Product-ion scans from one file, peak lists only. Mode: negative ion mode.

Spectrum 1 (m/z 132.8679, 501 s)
115.9209 38
132.8681 100

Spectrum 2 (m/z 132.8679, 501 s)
115.9210 42
132.8682 100

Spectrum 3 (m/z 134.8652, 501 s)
132.8679 100
134.8652 75

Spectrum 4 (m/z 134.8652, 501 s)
134.8660 21
134.8949 100
135.0423 1

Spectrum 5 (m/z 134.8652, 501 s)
134.8658 51
134.8948 100
135.0426 2

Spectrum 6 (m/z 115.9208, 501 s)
115.9208 100

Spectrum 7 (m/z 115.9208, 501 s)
115.9209 100

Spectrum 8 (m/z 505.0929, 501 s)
202.0788 6
203.0819 1
505.0930 100

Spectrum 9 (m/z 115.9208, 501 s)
113.9263 5
115.9208 100

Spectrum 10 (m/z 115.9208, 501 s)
99.9258 4
115.9208 100

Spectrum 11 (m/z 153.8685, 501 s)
153.8686 100

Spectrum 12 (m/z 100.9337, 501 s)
55.0190 27
59.0138 37
71.0140 39
73.0295 99
100.9336 100

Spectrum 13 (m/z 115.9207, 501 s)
99.9259 4
115.9209 100

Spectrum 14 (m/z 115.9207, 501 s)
99.9258 4
115.9208 100

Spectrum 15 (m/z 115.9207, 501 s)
99.9258 4
115.9209 100

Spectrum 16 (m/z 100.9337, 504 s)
59.0139 11
71.0138 7
73.0295 25
100.9336 100

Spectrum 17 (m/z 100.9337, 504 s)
71.0138 54
73.0295 99
100.9337 100

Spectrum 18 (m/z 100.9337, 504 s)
57.9935 8
59.0139 9
73.0295 25
100.9337 100

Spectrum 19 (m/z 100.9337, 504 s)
71.0139 53
73.0295 100
100.9336 75

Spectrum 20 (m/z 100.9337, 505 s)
73.0295 100

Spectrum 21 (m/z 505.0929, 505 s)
505.0901 100

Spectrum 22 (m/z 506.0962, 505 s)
56.2335 5
506.0963 100

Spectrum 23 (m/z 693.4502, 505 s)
693.4501 100

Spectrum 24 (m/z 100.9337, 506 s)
57.9935 14
59.0139 13
73.0295 20
100.9335 100

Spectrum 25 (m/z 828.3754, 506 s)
828.3752 100

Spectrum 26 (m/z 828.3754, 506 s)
176.0358 67
352.1196 100
690.2363 24

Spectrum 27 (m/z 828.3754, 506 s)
176.0357 59
352.1195 100

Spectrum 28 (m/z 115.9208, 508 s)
99.9258 25
115.9209 100

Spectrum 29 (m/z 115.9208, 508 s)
99.9258 25
115.9208 100

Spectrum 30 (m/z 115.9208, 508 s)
99.9258 25
115.9208 100

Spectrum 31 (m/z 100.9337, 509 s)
59.0139 46
71.0139 61
73.0296 100
100.9338 56

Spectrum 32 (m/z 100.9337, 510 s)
73.0295 100
100.9337 95

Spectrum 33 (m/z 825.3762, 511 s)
323.1168 51
419.1980 100

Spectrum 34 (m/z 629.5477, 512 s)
202.0788 100
629.5460 40

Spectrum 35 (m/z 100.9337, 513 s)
57.9935 25
100.9337 100

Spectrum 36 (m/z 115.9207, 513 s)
99.9258 3
115.9209 100

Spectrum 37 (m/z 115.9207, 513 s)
99.9256 4
115.9208 100

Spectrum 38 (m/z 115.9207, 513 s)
115.9208 100

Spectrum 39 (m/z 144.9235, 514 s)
142.9290 6
144.9235 100

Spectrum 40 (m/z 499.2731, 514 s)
499.2732 100
